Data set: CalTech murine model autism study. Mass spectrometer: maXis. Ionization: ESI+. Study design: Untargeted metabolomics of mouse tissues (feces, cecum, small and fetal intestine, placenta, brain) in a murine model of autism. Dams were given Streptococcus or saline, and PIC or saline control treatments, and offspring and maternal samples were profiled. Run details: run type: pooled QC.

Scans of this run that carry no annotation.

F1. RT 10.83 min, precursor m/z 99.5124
88.0049 25
97.0080 100
97.0276 27
98.0122 53

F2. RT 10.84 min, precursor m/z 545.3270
109.1016 9
137.0582 8
146.0953 5
149.0610 6
183.1387 6
197.0768 9
203.1336 6
209.0857 7
244.2089 6
259.0530 7
315.2797 6
379.1720 6
391.2469 6
441.9770 6
485.3982 7
543.2593 8
543.3673 9
545.3229 100

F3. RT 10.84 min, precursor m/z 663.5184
270.2814 5
327.2753 4
337.2324 11
337.2720 4
338.2232 4
338.2982 4
339.2940 4
425.4151 4
425.7013 3
524.4965 6
590.4291 5
599.9011 4
644.3431 4
644.4260 4
660.4692 8
661.4772 11
661.8465 4
663.5157 100

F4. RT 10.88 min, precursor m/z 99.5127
88.0065 33
89.0030 20
89.9519 9
97.0096 100
97.9988 11

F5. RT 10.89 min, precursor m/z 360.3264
106.0743 8
120.9640 6
122.0828 6
122.0998 7
141.9906 8
147.1182 7
163.9745 7
197.0267 6
201.0496 7
233.1041 6
236.9883 8
251.1079 6
340.1530 6
351.2567 7
356.8196 6
358.2847 12
358.3448 7
360.3230 100

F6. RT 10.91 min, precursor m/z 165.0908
119.9482 10
122.0690 9
124.9651 8
137.1010 15
155.9739 5
165.0886 100

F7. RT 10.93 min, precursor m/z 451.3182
95.0876 9
98.9845 14
127.0157 19
127.9916 8
155.0107 62
159.1171 7
183.0154 10
183.0412 100
187.1085 7
188.0448 11
249.2573 9
431.2379 7
448.2769 13
449.1941 10
449.2486 9
449.3384 74
449.3952 8
451.3246 43

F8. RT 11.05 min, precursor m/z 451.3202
81.0687 6
83.0855 9
97.0998 9
98.9840 21
123.0430 10
123.1188 5
155.0102 72
165.0902 7
166.0953 7
173.0208 5
183.0397 100
325.3116 11
403.3124 6
404.3257 11
431.3854 9
432.4019 8
448.3878 5
449.3383 9

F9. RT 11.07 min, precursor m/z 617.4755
223.0662 8
225.0429 11
299.0606 11
344.9728 7
357.0463 7
359.0322 13
361.0298 6
415.0370 6
416.0316 5
418.9865 6
431.0706 5
476.0041 6
506.0819 5
579.1080 8
580.1077 8
581.1036 6
615.4614 16
617.4743 100

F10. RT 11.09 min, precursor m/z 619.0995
224.0655 6
225.0389 5
227.9170 3
299.0786 3
361.0294 4
362.0189 4
417.0376 3
508.0841 4
565.0733 5
581.1095 5
582.1136 6
615.3654 4
615.4498 10
616.4307 10
616.4619 10
617.4766 48
617.5508 3
619.0972 100

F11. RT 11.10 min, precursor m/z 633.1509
223.0610 7
225.0426 9
227.0399 4
285.0137 4
287.0052 4
299.0623 8
300.0652 5
301.0598 5
356.0692 4
357.0658 5
361.0342 4
371.1006 7
372.1000 8
373.0964 15
447.1293 4
631.4296 4
631.4720 9
633.1490 100

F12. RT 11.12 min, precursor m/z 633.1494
87.0440 4
223.0621 9
224.0657 9
225.0407 12
227.0429 5
285.0096 5
286.0107 4
299.0629 11
300.0591 7
301.0624 8
355.0638 5
356.0693 6
357.0663 5
371.1001 4
372.1014 11
373.0993 10
374.1020 3
633.1531 100

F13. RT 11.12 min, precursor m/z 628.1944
167.0554 17
223.0635 55
224.0618 12
225.0414 38
281.0523 11
285.0088 39
286.0092 11
297.0772 13
299.0622 52
300.0609 13
355.0685 60
356.0698 19
357.0656 15
359.0281 11
371.1017 100
372.1011 32
373.0923 16
445.1245 26

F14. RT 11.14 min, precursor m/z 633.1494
200.1240 4
223.0635 7
224.0634 4
225.0458 4
285.0114 3
298.0797 3
355.0671 3
356.0676 3
357.0675 6
371.1000 5
372.1041 7
373.0993 12
374.0961 6
446.1173 3
631.4106 5
631.4535 4
631.4884 3
633.1498 100

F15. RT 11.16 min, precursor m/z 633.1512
75.0457 6
81.0305 11
87.0433 32
99.0856 8
208.1391 6
227.0444 8
287.0013 6
296.0948 7
300.0706 10
355.0710 11
357.0600 10
371.1102 8
372.0942 12
373.0997 9
618.3696 8
631.3932 11
631.4666 20
633.1481 100

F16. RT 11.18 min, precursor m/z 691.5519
161.1333 6
213.1620 5
241.1936 5
265.2485 5
283.2677 16
337.2549 30
338.2585 6
355.2628 100
356.2675 19
357.2656 5
373.2747 100
374.2758 16
375.2885 9
391.2828 23
392.2865 9
655.5317 7
688.4858 6
691.5428 16

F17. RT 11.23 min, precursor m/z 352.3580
78.0024 3
85.1009 3
88.1098 6
131.0905 3
133.1065 3
135.1167 3
170.1602 3
194.9983 3
198.1867 3
208.0215 4
212.2027 4
214.9354 3
240.2344 3
254.2515 5
327.3069 3
331.3128 4
350.3217 3
352.3570 100

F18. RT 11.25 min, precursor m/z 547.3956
124.0746 2
137.0607 10
185.1471 4
239.1198 3
417.3755 3
421.3284 50
421.3952 4
422.3281 12
447.2094 2
485.3611 2
517.3538 3
518.9986 3
536.9900 2
539.5201 2
545.3769 5
545.4185 5
545.4547 4
547.3973 100

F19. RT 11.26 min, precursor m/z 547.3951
119.0844 7
136.0630 3
137.0611 3
157.1251 3
161.1357 3
224.1473 3
225.0237 3
285.2076 4
343.3701 3
370.2165 3
405.2057 3
421.3293 40
422.3373 13
423.3413 3
536.9988 7
545.3763 4
545.4085 7
547.3958 100

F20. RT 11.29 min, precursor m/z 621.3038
419.2085 2
431.1808 2
448.2212 2
459.2155 3
460.2242 5
461.2282 5
462.2392 2
473.2333 2
474.2446 2
505.2212 3
533.2673 2
561.2833 15
562.2871 8
593.2695 3
618.4860 3
619.3694 2
619.4899 7
621.3076 100

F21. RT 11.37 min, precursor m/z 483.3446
97.0778 2
107.0866 1
110.1057 2
129.0706 2
135.1160 1
207.0185 2
227.2154 1
301.2917 1
311.2642 1
334.9388 1
339.9239 1
347.1115 1
377.6675 1
457.3728 1
471.8263 2
480.3825 2
481.3455 4
483.3435 100

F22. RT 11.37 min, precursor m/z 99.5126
88.0055 42
97.0095 100
98.0038 32

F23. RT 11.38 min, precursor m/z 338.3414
79.0539 6
83.0865 7
95.0853 9
97.0645 5
97.1004 6
100.0739 6
111.1155 7
123.1179 8
128.1066 7
177.0559 7
182.0133 5
191.1769 5
282.2784 5
300.6812 5
303.3137 7
321.3141 6
322.3137 5
338.3429 100

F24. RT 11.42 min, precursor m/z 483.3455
95.0480 3
133.1017 4
148.0545 4
179.1760 3
313.2903 3
325.9781 3
341.2595 3
365.3498 3
369.2221 3
388.2492 3
434.3618 3
439.3521 3
441.3660 4
459.7776 3
462.3175 3
465.3795 3
481.3371 4
483.3455 100

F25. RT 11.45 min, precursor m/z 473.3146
183.0420 6
249.0680 43
250.0657 7
305.1297 39
306.1297 7
361.1201 6
361.1936 74
362.1978 17
365.3119 8
417.2574 40
418.2545 9
429.1534 6
441.3229 7
445.2615 7
449.0085 6
470.3484 7
471.3366 82
473.3096 100

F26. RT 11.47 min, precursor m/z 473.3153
155.0110 5
183.0459 4
194.0882 4
216.1360 4
249.0666 22
305.1332 25
306.1291 6
361.1899 49
362.1944 5
365.3004 4
387.2046 4
417.2574 30
418.2505 4
419.2772 4
455.2692 6
457.2757 4
471.3386 49
473.3124 100

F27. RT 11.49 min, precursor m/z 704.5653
184.0731 37
233.1719 8
254.2501 11
270.2755 37
272.2567 7
488.4767 7
506.4801 24
507.5026 15
524.5069 100
525.3281 8
525.5102 28
542.5134 98
543.5112 28
544.5209 7
686.5477 10
701.4910 10
702.5557 8
704.5621 21

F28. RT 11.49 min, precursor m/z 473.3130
159.0645 6
174.0939 6
183.0455 7
188.1005 10
197.1374 7
249.0719 32
291.2236 7
299.2593 7
305.1317 21
361.1970 41
362.1993 18
402.2071 7
417.2577 28
418.2528 6
456.2697 7
467.8381 6
471.3355 37
473.3094 100

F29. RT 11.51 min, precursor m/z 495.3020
81.0752 9
148.0738 11
149.1251 10
247.0267 9
254.2532 11
291.1188 10
333.3199 9
376.0240 11
446.3915 12
456.9825 11
467.2514 11
474.4143 10
475.3122 13
492.4173 34
493.2567 14
493.4039 12
493.5547 10
495.2990 100

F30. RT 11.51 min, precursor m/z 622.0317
99.0804 8
145.0278 8
157.1291 8
177.0517 12
178.0617 16
206.1384 21
243.9455 8
291.9360 10
475.9937 9
477.9979 8
540.0016 11
561.2722 9
618.4828 13
619.3685 38
619.4872 52
620.3635 14
620.4761 24
622.0307 100

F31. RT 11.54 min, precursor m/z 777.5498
119.0832 2
177.0502 2
184.0719 7
323.6612 2
349.2768 3
365.2645 12
366.2735 2
391.2840 6
435.2724 13
436.2700 5
462.2645 3
480.2828 2
693.9732 2
694.9827 2
774.4843 2
774.5385 2
775.5259 2
777.5479 100

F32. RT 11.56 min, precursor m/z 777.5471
109.1015 3
126.0221 2
151.0744 3
184.0725 10
299.2324 3
353.2783 3
365.2655 14
391.2799 6
435.2742 13
480.2864 4
531.4016 4
713.2990 3
763.5082 3
774.5423 7
774.5909 3
775.5332 3
775.5692 3
777.5488 100

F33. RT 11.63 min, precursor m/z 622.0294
177.0540 8
293.2173 6
295.2264 27
331.9574 10
333.9418 7
347.2533 14
348.2588 22
358.2917 6
540.0046 12
604.4547 8
618.4330 7
618.4710 11
619.3694 25
619.4178 15
619.4951 63
620.3895 10
620.4922 26
622.0265 100

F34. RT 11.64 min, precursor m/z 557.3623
130.0738 8
137.0612 9
154.8829 10
157.0987 10
207.1319 9
217.0380 9
240.1059 12
363.1498 10
377.1455 10
419.2243 20
491.4046 16
514.4249 10
516.3147 10
540.3545 10
541.3761 11
555.3690 15
555.4100 10
557.3611 100

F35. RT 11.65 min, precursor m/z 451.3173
83.0827 13
97.1033 12
98.9760 12
127.0150 56
135.1137 11
155.0134 24
183.0423 100
184.0398 15
201.0482 17
203.1801 15
213.0924 11
271.1151 15
325.3086 21
401.1779 12
433.7373 12
449.3061 15
449.3471 16
451.3212 68

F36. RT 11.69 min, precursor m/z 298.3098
85.0632 10
97.1041 10
115.9676 10
126.9486 8
139.9883 9
198.1379 11
211.0991 12
212.9595 10
229.9130 8
255.2133 10
256.2355 6
256.9349 10
258.9185 9
260.1513 28
279.9568 9
282.2744 9
295.7656 8
298.3061 100

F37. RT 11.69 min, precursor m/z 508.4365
127.0746 13
139.0774 15
146.1169 9
165.0953 9
167.0730 9
175.1354 16
177.1439 8
195.0103 8
445.3768 9
446.3547 8
461.3557 12
463.3808 100
464.3795 44
492.4271 8
505.3127 9
505.3501 21
506.4033 11
506.4868 12

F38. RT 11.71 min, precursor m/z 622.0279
95.0845 9
131.0854 7
247.9335 8
261.2251 12
279.2402 14
324.2945 9
325.2755 39
326.2788 8
345.1441 8
600.4984 8
618.4059 14
618.4985 14
619.3645 26
619.3986 17
619.4833 11
619.5118 13
620.5112 11
622.0303 100

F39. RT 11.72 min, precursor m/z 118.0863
112.9549 7
118.0863 100

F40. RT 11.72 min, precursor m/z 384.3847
85.1001 6
107.0871 8
127.0401 7
129.0669 6
133.1015 12
149.1273 6
187.1479 7
220.8713 6
225.1575 7
231.0178 7
279.2976 6
304.6932 7
336.1249 10
339.3426 10
363.8367 8
381.8230 7
382.3409 11
384.3801 100

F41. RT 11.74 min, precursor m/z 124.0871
115.9618 10
124.0870 100

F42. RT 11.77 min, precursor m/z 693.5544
225.0462 4
284.2921 4
305.2461 5
308.2943 10
326.3055 11
355.2655 4
534.5193 15
550.5186 4
551.5144 4
552.5376 100
553.4790 5
553.5396 34
554.5306 4
690.5173 5
691.4651 10
691.5095 9
691.5440 11
693.5615 53

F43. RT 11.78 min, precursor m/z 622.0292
83.0872 9
125.0942 11
135.1189 9
173.1306 8
261.2166 21
279.2322 18
307.2614 32
308.2704 11
325.2704 33
326.2714 13
618.4081 9
618.4827 16
619.3670 23
619.4926 13
620.3981 9
620.4272 12
620.4848 9
622.0293 100

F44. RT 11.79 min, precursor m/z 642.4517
216.1388 9
321.2412 38
325.2730 7
347.2554 100
348.2600 15
349.1657 14
364.1854 11
404.2216 19
472.2830 37
540.3358 9
608.4016 9
609.4236 16
624.4396 45
625.4384 14
626.4360 11
640.4158 9
640.9116 7
642.4572 30

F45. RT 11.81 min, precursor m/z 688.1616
167.0552 28
223.0617 38
225.0427 60
299.0635 50
359.0283 30
400.9817 38
415.0464 35
416.0383 29
418.9863 91
419.9904 27
431.0651 31
489.0508 33
505.0869 100
653.1238 63
654.1290 41
685.4849 49
685.5289 33
688.1695 58

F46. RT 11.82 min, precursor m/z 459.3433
109.0999 3
137.0615 4
175.8515 3
191.0092 3
191.0302 4
211.1095 3
244.0503 4
271.0450 3
285.2376 3
358.8694 4
397.3810 5
411.7256 4
415.2107 4
441.8582 4
449.3432 3
457.2804 7
457.3248 38
459.3427 100

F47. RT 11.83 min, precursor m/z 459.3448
83.0870 6
139.0719 6
175.0611 5
177.0984 7
189.1165 6
201.1625 9
283.0731 5
306.9942 6
311.8389 8
316.9461 6
337.2467 6
373.3136 6
385.8337 7
439.4507 6
445.3589 9
451.7502 8
457.3274 83
459.3445 100

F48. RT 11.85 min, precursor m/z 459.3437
111.0782 9
127.0747 16
141.9871 9
175.1162 13
187.1062 9
235.1274 11
237.0640 9
247.1358 10
301.3066 9
400.2385 10
401.3727 9
419.3511 14
420.3356 9
428.2548 11
450.8011 9
456.4025 9
457.3337 80
459.3415 100

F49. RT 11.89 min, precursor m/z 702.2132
167.0543 29
223.0640 57
225.0436 52
281.0496 32
285.0102 39
299.0581 48
300.0613 30
355.0681 81
356.0674 37
357.0667 27
359.0263 55
371.1018 100
372.1003 37
373.0939 28
429.0864 43
445.1193 65
698.9578 36
699.4663 28

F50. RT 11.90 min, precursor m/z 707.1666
87.0427 15
203.1274 7
223.0652 8
225.0455 7
227.0415 6
285.0078 7
286.0100 7
299.0588 11
300.0601 9
301.0571 8
355.0716 9
357.0702 13
371.0989 12
372.1012 12
373.0984 8
447.1216 11
705.4908 7
707.1713 100

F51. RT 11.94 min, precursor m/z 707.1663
87.0425 10
223.0620 10
233.1713 10
297.0782 7
299.0584 11
308.2950 7
356.0657 11
361.0309 9
372.1016 13
374.0972 6
447.1165 13
703.4951 8
703.5672 7
704.5171 8
705.4325 7
705.4908 8
705.5318 7
707.1658 100

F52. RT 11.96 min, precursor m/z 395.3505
148.9758 11
152.1178 10
158.9911 11
161.1287 8
174.9892 8
177.0076 10
207.0273 8
229.0189 9
280.1185 9
333.8020 13
335.6845 11
347.3098 11
348.1793 10
352.3340 10
377.7603 11
392.8405 12
393.2915 17
395.3471 100

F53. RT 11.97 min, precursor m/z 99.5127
88.0032 67
96.9828 20
97.0111 100
98.0052 27

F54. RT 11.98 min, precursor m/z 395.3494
123.1185 10
165.0895 11
169.0857 6
184.8857 6
210.1036 6
237.0954 7
241.0466 7
248.8943 6
261.2593 7
289.1401 10
311.8702 6
351.8338 6
377.3820 7
379.1889 7
392.7308 6
393.3018 9
393.3606 8
395.3502 100

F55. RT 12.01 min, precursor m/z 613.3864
121.0985 5
145.0634 12
177.0549 7
183.0363 4
237.2251 5
266.2533 9
294.2418 20
295.2456 5
423.3640 17
425.3942 7
552.6265 4
573.3633 4
575.2304 5
589.1087 4
610.4858 6
611.3920 16
611.4777 5
613.3864 100

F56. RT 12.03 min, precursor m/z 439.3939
95.0863 34
119.0834 21
121.1017 43
123.1150 55
147.1149 31
149.1303 25
161.1312 22
163.1452 54
171.1130 22
184.0402 20
199.0938 18
203.1804 20
219.2180 34
271.1769 22
421.3767 43
432.2035 24
436.7409 21
439.3885 100

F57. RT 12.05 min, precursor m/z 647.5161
95.0867 6
151.0758 3
232.9423 4
235.1627 4
254.9556 6
321.2437 5
347.2596 6
349.2693 4
365.2676 13
425.2677 4
509.4573 19
510.4528 5
644.4382 4
644.4877 10
645.3577 4
645.4117 7
645.5054 100
647.5220 86

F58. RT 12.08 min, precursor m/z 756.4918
81.0311 2
87.0435 4
117.0887 2
145.0821 2
184.0772 2
197.1167 2
200.1187 2
203.1266 3
229.1449 2
287.1904 3
704.4559 2
733.4828 5
734.0034 5
734.4828 3
753.5574 3
754.0193 26
754.5149 22
756.4952 100

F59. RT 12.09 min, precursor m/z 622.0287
149.1326 12
151.1487 11
161.1303 8
201.1532 9
204.9709 10
233.1753 11
279.2346 12
297.2427 12
327.2750 9
477.9874 8
605.5245 20
618.5058 14
619.3654 21
619.4335 10
619.5008 21
620.3690 12
620.4329 10
622.0273 100

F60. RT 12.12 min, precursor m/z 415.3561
85.0994 6
151.0728 100
152.0791 8
177.0895 32
187.1144 8
191.1043 21
192.0758 7
201.1656 9
205.1195 21
277.2823 9
373.7421 6
374.2175 6
390.0189 6
398.3405 7
413.2992 8
413.3312 17
413.4187 6
415.3598 54
